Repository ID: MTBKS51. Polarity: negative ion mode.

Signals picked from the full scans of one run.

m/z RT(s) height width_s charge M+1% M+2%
162.978 278 1.1e1 7 - - -
644.238 278 8.1e0 3 - - -
651.245 279 1.6e1 4 - - -
747.262 279 8.1e0 4 - - -
134.982 279 5.1e0 6 - - -
385.113 279 3.8e1 5 - - -
975.367 279 3.7e1 3 - - -
447.040 279 1.3e1 4 - - -
427.191 280 4.4e1 3 - - -
745.290 280 7.1e0 5 - - -
183.011 280 2.0e1 5 - - -
492.105 280 1.2e1 6 - - -
125.871 280 7.1e0 5 - - -
635.269 281 1.7e1 7 - - -
567.182 281 1.4e1 5 - - -
406.095 281 6.1e0 4 - - -
621.124 281 2.7e1 2 - - -
656.196 281 1.4e1 5 - - -
115.916 282 8.1e0 8 - - -
620.107 282 5.1e1 5 - - -
100.936 282 5.8e0 4 - - -
777.272 283 1.5e1 5 - - -
797.289 283 2.0e1 4 - - -
172.826 283 1.4e1 6 - - -
919.281 283 6.1e0 4 - - -
1054.313 283 4.1e0 4 - - -
479.057 284 1.0e1 5 - - -
103.920 284 1.0e1 9 - - -
414.032 284 9.0e0 3 - - -
161.041 285 2.1e1 6 - - -
206.964 285 1.0e1 5 - - -
575.094 285 6.1e0 3 - - -
556.205 285 5.1e0 5 - - -
785.163 285 4.8e0 3 - - -
555.210 286 2.7e1 8 - - -
168.837 286 1.2e1 4 - - -
717.266 286 5.7e1 9 - - -
577.144 286 3.2e1 4 - - -
117.931 286 1.2e1 5 - - -
585.187 287 3.6e1 8 1 57 -
125.870 287 6.5e0 4 - - -
353.099 288 5.3e1 4 - - -
371.113 288 2.8e1 3 - - -
907.322 288 8.1e0 5 - - -
117.922 288 6.1e0 5 - - -
552.032 288 3.4e1 4 - - -
535.174 288 2.5e1 5 - - -
518.070 288 2.3e1 4 - - -
453.101 288 2.2e1 4 - - -
506.124 288 1.9e1 3 - - -
554.019 288 1.6e1 4 - - -
165.054 288 1.2e1 2 - - -
387.164 289 3.6e1 3 - - -
179.053 289 3.4e1 3 - - -
605.046 289 1.9e1 4 - - -
385.138 289 1.7e1 5 - - -
753.216 289 2.9e1 4 - - -
127.873 289 4.1e0 6 - - -
702.066 290 1.1e1 3 - - -
415.193 291 3.1e1 3 - - -
170.832 291 1.6e1 10 - - -
981.319 291 2.8e1 3 - - -
193.048 292 5.8e1 6 - - -
455.034 292 5.0e1 3 - - -
965.311 292 3.4e1 5 - - -
474.953 293 9.3e0 4 - - -
1127.066 293 3.4e1 3 - - -
479.997 293 2.8e1 4 - - -
585.109 293 2.5e1 5 - - -
420.965 293 1.8e1 3 - - -
490.962 293 1.2e1 4 - - -
1355.260 294 2.8e1 4 - - -
1806.217 294 2.8e1 3 - - -
226.074 294 2.7e1 4 - - -
148.007 294 1.0e1 3 - - -
342.108 294 5.7e1 4 - - -
1019.223 294 5.5e1 4 - - -
134.018 294 5.5e1 8 - - -
744.065 294 5.2e1 4 - - -
371.058 294 4.9e1 3 - - -
739.055 294 4.8e1 7 - - -
800.096 294 4.5e1 5 - - -
238.048 294 4.2e1 3 - - -
1043.184 294 4.0e1 4 - - -
1094.103 294 3.3e1 4 - - -
393.986 294 2.9e1 8 - - -
1095.129 294 2.7e1 6 - - -
1805.183 294 2.4e1 4 - - -
121.029 294 2.1e1 9 - - -
757.046 294 1.9e1 7 - - -
1450.145 294 1.2e1 4 - - -
180.071 295 5.9e1 5 - - -
1466.140 295 4.8e1 4 1 75 -
764.042 295 4.5e1 3 - - -
699.116 295 4.4e1 6 - - -
801.065 295 4.1e1 4 - - -
1077.133 295 3.3e1 4 - - -
696.140 295 3.2e1 4 - - -
501.906 295 3.1e1 4 - - -
153.053 295 2.4e1 4 - - -
